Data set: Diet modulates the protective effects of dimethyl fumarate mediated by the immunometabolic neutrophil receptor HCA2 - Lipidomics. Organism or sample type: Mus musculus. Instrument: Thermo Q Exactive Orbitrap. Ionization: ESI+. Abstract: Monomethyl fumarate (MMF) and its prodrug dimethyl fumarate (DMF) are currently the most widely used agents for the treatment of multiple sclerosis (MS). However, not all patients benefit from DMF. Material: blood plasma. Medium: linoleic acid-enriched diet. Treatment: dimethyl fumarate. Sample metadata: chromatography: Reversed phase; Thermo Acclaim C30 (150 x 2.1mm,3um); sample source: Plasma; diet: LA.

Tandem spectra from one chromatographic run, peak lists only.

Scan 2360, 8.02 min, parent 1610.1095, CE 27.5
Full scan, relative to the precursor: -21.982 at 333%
30-100%	146.9821 621.4879 645.4852 769.4783
10-30%	184.0741 599.5088 745.4826 804.5554 828.5572 1216.7792 1512.9902
0-10%	392.2264 730.3406 852.5772

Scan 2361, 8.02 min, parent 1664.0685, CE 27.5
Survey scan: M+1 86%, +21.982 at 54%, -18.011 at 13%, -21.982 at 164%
30-100%	146.9823 184.0740 621.4851 622.4874 745.4794
10-30%	184.0596 595.4771 599.5062 746.4911 767.6606 804.5581 805.5596 961.9114 1362.7451

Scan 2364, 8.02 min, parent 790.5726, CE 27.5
30-100%	146.9823 184.0741 607.4716
10-30%	86.0967
0-10%	91.9472 91.9531 299.2589 585.4912 731.4611

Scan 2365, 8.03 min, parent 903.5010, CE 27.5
30-100%	286.9910
10-30%	91.9481 91.9546 903.4933
0-10%	114.1016 133.0864 582.0120 676.5765

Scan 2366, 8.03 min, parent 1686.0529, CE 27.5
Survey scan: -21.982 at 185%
30-100%	146.9819 621.4869 622.4897 745.4793
10-30%	214.2165 246.3973 291.9069 357.4415 404.4711 599.5058 728.3488 746.4850 804.5616 1537.5645

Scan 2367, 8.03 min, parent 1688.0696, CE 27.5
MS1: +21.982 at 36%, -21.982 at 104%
30-100%	146.9823 184.0741 620.4785 621.4918 622.4971 645.4949
10-30%	218.5066 231.7295 243.2480 264.4345 433.9826 630.8484 804.5475 962.6913

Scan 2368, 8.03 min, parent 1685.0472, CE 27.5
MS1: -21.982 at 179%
30-100%	146.9822 621.4832 745.4824 804.5580
10-30%	184.0732 314.7291 500.0288 599.5112 645.4897 695.5093 992.2700 1129.3802 1388.4869 1682.3639

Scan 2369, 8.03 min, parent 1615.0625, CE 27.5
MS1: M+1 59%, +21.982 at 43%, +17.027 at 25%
30-100%	184.0740
0-10%	146.9812 201.7251 221.5104 250.6987 292.7192 367.9919 870.9484 968.0663 1538.9342

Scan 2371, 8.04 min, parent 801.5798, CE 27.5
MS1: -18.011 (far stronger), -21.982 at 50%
30-100%	184.0740
0-10%	86.0967 91.9537 111.0452 127.9839 142.1773 182.7876 185.0775 267.2014 557.7880 679.7990

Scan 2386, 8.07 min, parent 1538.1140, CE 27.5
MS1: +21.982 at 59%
30-100%	184.0740
0-10%	185.0773 198.0899

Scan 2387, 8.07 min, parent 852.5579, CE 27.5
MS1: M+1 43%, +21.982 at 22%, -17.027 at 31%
30-100%	86.0968 91.9522 146.9819 184.0741 669.4894
10-30%	75.0428 76.0040 137.1647 148.9416 237.8782 272.9092 314.3463 499.4581

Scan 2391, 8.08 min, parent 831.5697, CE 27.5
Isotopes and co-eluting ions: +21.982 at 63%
30-100%	184.0740
10-30%	185.0777
0-10%	86.0968 91.9506 146.9825 648.4971
